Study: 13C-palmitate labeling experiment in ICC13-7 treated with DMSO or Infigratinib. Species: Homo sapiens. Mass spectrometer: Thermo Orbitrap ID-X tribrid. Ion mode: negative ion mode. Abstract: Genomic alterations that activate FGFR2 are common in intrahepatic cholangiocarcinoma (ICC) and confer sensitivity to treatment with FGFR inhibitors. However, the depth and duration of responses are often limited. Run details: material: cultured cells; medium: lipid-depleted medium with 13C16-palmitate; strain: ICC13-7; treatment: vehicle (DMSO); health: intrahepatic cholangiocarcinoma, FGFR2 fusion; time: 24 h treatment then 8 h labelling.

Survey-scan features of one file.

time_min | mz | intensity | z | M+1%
7.64 | 176.043 | 7.5e4 | - | -
7.70 | 76.970 | 1.4e6 | - | -
7.70 | 116.928 | 8.0e5 | - | -
7.70 | 152.002 | 1.1e5 | - | -
7.70 | 103.040 | 1.1e5 | - | -
7.71 | 128.035 | 5.9e5 | 1 | 5
7.71 | 124.991 | 3.8e5 | - | -
7.71 | 160.062 | 2.7e5 | - | -
7.71 | 176.043 | 1.9e5 | - | -
7.71 | 177.040 | 1.2e5 | - | -
7.71 | 193.072 | 1.2e5 | - | -
7.71 | 133.051 | 8.1e4 | - | -
7.74 | 455.187 | 7.9e5 | 1 | 13
7.74 | 527.219 | 3.4e5 | - | -
7.74 | 164.072 | 2.8e5 | - | -
7.75 | 187.042 | 7.6e5 | - | -
7.75 | 128.035 | 3.5e5 | 1 | 8
7.75 | 164.072 | 2.6e5 | 1 | 18
7.75 | 124.991 | 1.9e5 | - | -
7.75 | 160.062 | 1.6e5 | - | -
7.75 | 166.054 | 8.6e4 | - | -
7.78 | 128.035 | 6.1e5 | 1 | 4
7.78 | 193.072 | 1.3e5 | 1 | 9
7.78 | 103.040 | 9.7e4 | - | -
7.79 | 175.043 | 1.6e6 | 1 | 16
7.79 | 187.042 | 9.9e5 | - | -
7.79 | 116.929 | 3.2e5 | - | -
7.79 | 186.046 | 1.4e5 | 1 | 12
7.79 | 176.043 | 7.6e4 | - | -
7.82 | 76.970 | 1.2e6 | - | -
7.82 | 100.986 | 8.4e4 | - | -
7.83 | 116.929 | 8.7e5 | - | -
7.83 | 128.035 | 6.0e5 | - | -
7.83 | 124.991 | 4.5e5 | - | -
7.83 | 160.062 | 1.5e5 | - | -
7.86 | 174.099 | 3.5e5 | - | -
7.86 | 193.054 | 2.3e5 | - | -
7.86 | 473.197 | 8.2e4 | - | -
7.87 | 164.072 | 7.4e5 | - | -
7.87 | 187.042 | 1.4e5 | - | -
